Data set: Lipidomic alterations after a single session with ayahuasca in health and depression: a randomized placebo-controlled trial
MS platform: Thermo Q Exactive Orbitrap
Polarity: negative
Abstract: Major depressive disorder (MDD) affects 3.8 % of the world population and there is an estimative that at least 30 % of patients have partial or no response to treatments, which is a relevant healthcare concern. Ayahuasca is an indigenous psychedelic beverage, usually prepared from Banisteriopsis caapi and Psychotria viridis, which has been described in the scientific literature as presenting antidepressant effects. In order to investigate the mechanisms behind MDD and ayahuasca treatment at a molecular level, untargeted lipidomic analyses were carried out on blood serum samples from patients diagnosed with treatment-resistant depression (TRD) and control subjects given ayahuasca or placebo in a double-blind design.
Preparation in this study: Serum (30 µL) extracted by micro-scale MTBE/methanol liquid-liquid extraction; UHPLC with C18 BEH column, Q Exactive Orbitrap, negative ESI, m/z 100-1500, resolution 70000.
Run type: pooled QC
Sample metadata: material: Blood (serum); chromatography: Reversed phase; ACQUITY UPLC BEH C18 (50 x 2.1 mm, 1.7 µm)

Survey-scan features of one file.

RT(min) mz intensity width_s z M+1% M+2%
13.41 209.0043 3.4e5 15 - - -
13.41 552.9704 3.3e5 12 - - -
13.41 188.9718 3.0e5 11 - - -
13.41 183.0331 3.0e5 14 - - -
13.41 510.9672 2.9e5 6 - - -
13.41 206.9804 2.8e5 17 - - -
13.41 434.9808 2.6e5 7 - - -
13.41 584.9917 2.6e5 4 - - -
13.41 832.9130 2.5e5 7 - - -
13.41 180.9401 2.4e5 7 - - -
13.42 580.9689 4.2e5 14 - - -
13.42 636.9753 3.2e5 11 - - -
13.42 750.9094 2.8e5 9 - - -
13.42 232.9788 2.1e5 8 - - -
13.42 678.9585 2.1e5 6 - - -
13.42 122.0611 2.0e5 14 - - -
13.42 494.9402 1.7e5 4 - - -
13.42 255.9488 1.7e5 11 - - -
13.44 518.9657 4.0e5 13 - - -
13.44 434.9479 3.8e5 15 - - -
13.44 509.0052 3.7e5 8 - - -
13.44 510.9181 3.5e5 14 - - -
13.44 542.9918 3.2e5 16 - - -
13.44 502.9884 2.8e5 15 - - -
13.44 535.9567 2.7e5 9 - - -
13.44 516.9517 2.6e5 17 - - -
13.44 196.9517 2.4e5 6 - - -
13.44 361.9896 2.4e5 17 - - -
13.44 173.9575 2.4e5 11 - - -
13.44 868.6055 2.3e5 11 - - -
13.44 256.9460 2.2e5 8 - - -
13.45 427.0021 4.1e5 14 - - -
13.45 618.9773 3.7e5 15 - - -
13.45 814.9442 3.7e5 9 - - -
13.45 830.9204 2.7e5 10 - - -
13.45 616.9879 2.6e5 12 - - -
13.45 462.9688 2.4e5 9 - - -
13.45 433.0192 2.2e5 7 - - -
13.46 416.9737 3.6e5 12 - - -
13.46 601.0056 3.4e5 9 - - -
13.46 383.0142 3.1e5 21 - - -
13.46 732.9447 3.0e5 8 - - -
13.46 217.0756 2.4e5 10 - - -
13.46 640.9780 1.9e5 7 - - -
13.46 264.1607 1.8e5 4 - - -
13.46 461.0058 1.6e5 7 - - -
13.47 216.9858 3.3e5 7 - - -
13.47 836.9391 2.2e5 7 - - -
13.47 423.1797 2.2e5 6 - - -
13.47 365.1371 1.9e5 12 - - -
13.48 590.9395 4.0e5 9 - - -
13.48 738.9587 3.2e5 11 - - -
13.48 357.1918 2.8e5 15 - - -
13.48 276.9315 2.4e5 9 - - -
13.48 757.9990 2.3e5 9 - - -
13.48 274.9713 2.1e5 10 - - -
13.48 209.9689 2.0e5 11 - - -
13.48 194.9279 2.0e5 12 - - -
13.48 758.9589 1.9e5 4 - - -
13.48 457.2446 1.8e5 13 - - -
13.48 411.1792 1.4e5 14 - - -
13.50 751.5683 4.1e5 5 - - -
13.50 552.2661 3.3e5 11 - - -
13.50 860.9937 3.2e5 4 - - -
13.50 219.9991 3.0e5 23 - - -
13.50 425.0403 2.8e5 10 - - -
13.50 353.1374 2.6e5 13 - - -
13.50 239.1289 2.6e5 16 - - -
13.50 763.0129 2.4e5 12 - - -
13.50 525.0185 2.3e5 12 - - -
13.50 393.1690 2.0e5 8 - - -
13.50 461.2396 1.8e5 13 - - -
13.50 700.9806 1.8e5 12 - - -
13.50 225.1133 1.8e5 15 - - -
13.51 748.9204 4.0e5 10 - - -
13.51 220.0105 2.7e5 4 - - -
13.51 583.0296 2.6e5 9 - - -
13.51 259.1552 2.5e5 13 - - -
13.51 409.1635 2.1e5 15 - - -
13.51 508.3568 1.7e5 9 - - -
13.51 451.0429 1.4e5 7 - - -
13.52 473.2756 3.2e5 9 - - -
13.52 459.2604 2.2e5 15 - - -
13.52 494.2245 2.2e5 9 - - -
13.52 362.0155 2.2e5 5 - - -
13.52 912.9212 1.6e5 5 - - -
13.53 157.0355 3.4e5 15 - - -
13.53 189.9796 3.1e5 26 - - -
13.53 682.0127 2.7e5 11 - - -
13.53 508.2398 2.5e5 4 - - -
13.53 389.2179 2.5e5 10 - - -
13.53 421.0512 2.3e5 14 - - -
13.53 536.2714 2.3e5 13 - - -
13.53 371.2074 2.2e5 15 - - -
13.53 419.2289 2.1e5 7 - - -
13.53 566.2813 1.7e5 9 - - -
13.53 415.1967 1.7e5 8 - - -
13.53 467.2059 1.6e5 10 - - -
13.55 467.3128 3.7e5 6 - - -
13.55 363.0077 2.9e5 15 - - -
13.55 173.0453 2.2e5 7 - - -
13.55 315.1812 1.6e5 8 - - -
13.55 226.1451 1.5e5 7 - - -
13.55 137.0608 1.1e5 6 - - -
13.56 264.9462 4.2e5 20 - - -
13.56 234.9757 3.7e5 18 - - -
13.56 433.2443 2.5e5 13 - - -
13.56 447.2237 2.1e5 9 - - -
13.56 375.2387 2.0e5 10 - - -
13.56 373.2230 1.8e5 8 - - -
13.56 173.0045 1.2e5 15 - - -
13.56 146.0247 1.1e5 7 - - -
13.57 450.1980 2.5e5 12 - - -
13.57 503.0251 2.2e5 9 - - -
13.57 475.2548 2.2e5 10 - - -
13.57 242.2206 2.1e5 9 - - -
13.57 255.1237 1.5e5 14 - - -
13.58 502.0275 2.3e5 2 - - -
13.58 159.0149 1.1e5 9 - - -
13.59 313.1654 2.6e5 15 - - -
13.59 489.2702 2.4e5 13 - - -
13.59 127.0400 2.1e5 26 - - -
13.59 429.2127 1.9e5 10 - - -
13.59 429.2492 1.6e5 9 - - -
13.59 198.1135 1.5e5 16 - - -
13.59 345.1917 1.2e5 9 - - -
13.60 301.1656 2.1e5 15 - - -
13.60 275.1501 2.0e5 12 - - -
13.60 125.8997 1.9e5 7 - - -
13.60 371.1708 1.7e5 6 - - -
13.60 301.1293 1.7e5 12 - - -
13.60 403.2334 1.5e5 5 - - -
13.60 213.1136 1.2e5 4 - - -
13.60 129.9757 1.2e5 7 - - -
13.62 141.0111 3.3e5 11 - - -
13.62 216.9712 1.8e5 6 - - -
13.62 327.1808 1.8e5 12 - - -
13.62 185.0277 1.2e5 7 - - -
13.62 273.0981 9.5e4 6 - - -
13.63 113.0608 1.8e5 9 - - -
13.64 683.5938 1.7e5 5 - - -
13.64 122.0248 1.3e5 9 - - -
13.64 407.1844 1.2e5 7 - - -
13.64 467.2877 1.1e5 4 - - -
13.64 153.0556 8.5e4 4 - - -
13.65 712.9610 1.2e5 4 - - -
13.65 111.0451 1.0e5 10 - - -
13.65 211.0976 9.0e4 4 - - -
13.67 125.9000 2.4e5 4 - - -
13.67 785.0076 1.3e5 9 - - -
13.67 327.1451 1.1e5 7 - - -
13.67 100.9336 1.0e5 6 - - -
13.67 391.1977 1.0e5 5 - - -
13.68 136.8630 2.8e5 12 - - -
13.68 422.9348 1.5e5 7 - - -
13.68 141.0246 1.3e5 13 - - -
13.68 385.0021 1.2e5 7 - - -
13.68 520.9972 1.1e5 4 - - -
13.68 341.1966 8.7e4 10 - - -
13.69 141.0114 3.4e5 8 - - -
13.69 217.0209 2.4e5 7 - - -
13.69 216.9207 2.2e5 7 - - -
13.69 216.9823 1.5e5 8 - - -
13.69 401.1813 1.4e5 4 - - -
13.69 101.0244 9.1e4 9 - - -
13.69 141.0258 7.3e4 8 - - -
13.70 202.9968 2.6e5 10 - - -
13.70 117.0557 1.9e5 7 - - -
13.70 434.9326 1.0e5 13 - - -
13.72 141.0116 3.5e5 11 - - -
13.72 171.0274 1.4e5 9 - - -
13.72 197.0822 7.0e4 11 - - -
13.73 125.9002 2.3e5 6 - - -
13.73 141.0123 2.0e5 6 - - -
13.73 204.9937 1.2e5 9 - - -
13.74 174.0019 3.6e5 5 - - -
13.74 247.0136 2.2e5 9 - - -
13.74 209.0043 1.3e5 10 - - -
13.74 157.9943 8.2e4 7 - - -
13.75 516.9230 1.4e5 4 - - -
13.75 127.8973 1.2e5 15 - - -
13.76 352.9174 3.2e5 4 - - -
13.76 178.9631 3.0e5 7 - - -
13.76 434.9200 2.8e5 4 - - -
13.76 217.0913 1.8e5 5 - - -
13.76 140.9735 1.2e5 8 - - -
13.76 256.9457 7.3e4 8 - - -
13.78 358.9344 3.9e5 4 - - -
13.78 117.0193 2.6e5 10 - - -
13.78 440.9373 1.2e5 4 - - -
13.78 216.9095 8.6e4 4 - - -
13.79 197.9631 1.7e5 14 - - -
13.79 178.9506 1.7e5 4 - - -
13.79 282.9484 1.6e5 6 - - -
13.79 299.1863 9.5e4 12 - - -
13.79 256.2003 6.6e4 8 - - -
13.80 147.9630 1.5e5 7 - - -
13.80 371.1711 7.5e4 13 - - -
13.80 201.9971 6.4e4 4 - - -
13.81 148.9701 1.7e5 13 - - -
13.81 311.2589 7.5e4 7 - - -
13.81 273.0979 7.4e4 6 - - -
13.81 128.0353 7.4e4 5 - - -
13.84 537.3467 3.2e5 3 - - -
13.84 221.8003 1.1e5 12 - - -
13.84 470.2790 9.2e4 5 - - -
13.85 251.1482 6.7e4 6 - - -
13.85 225.7960 6.5e4 6 - - -
13.86 412.8956 7.2e4 8 - - -
13.88 386.9705 6.4e4 5 - - -
13.88 375.1661 6.4e4 7 - - -
13.89 214.0252 7.0e4 6 - - -
13.89 474.8540 6.4e4 6 - - -
13.89 270.2522 6.3e4 12 - - -
13.90 459.2602 6.7e4 6 - - -
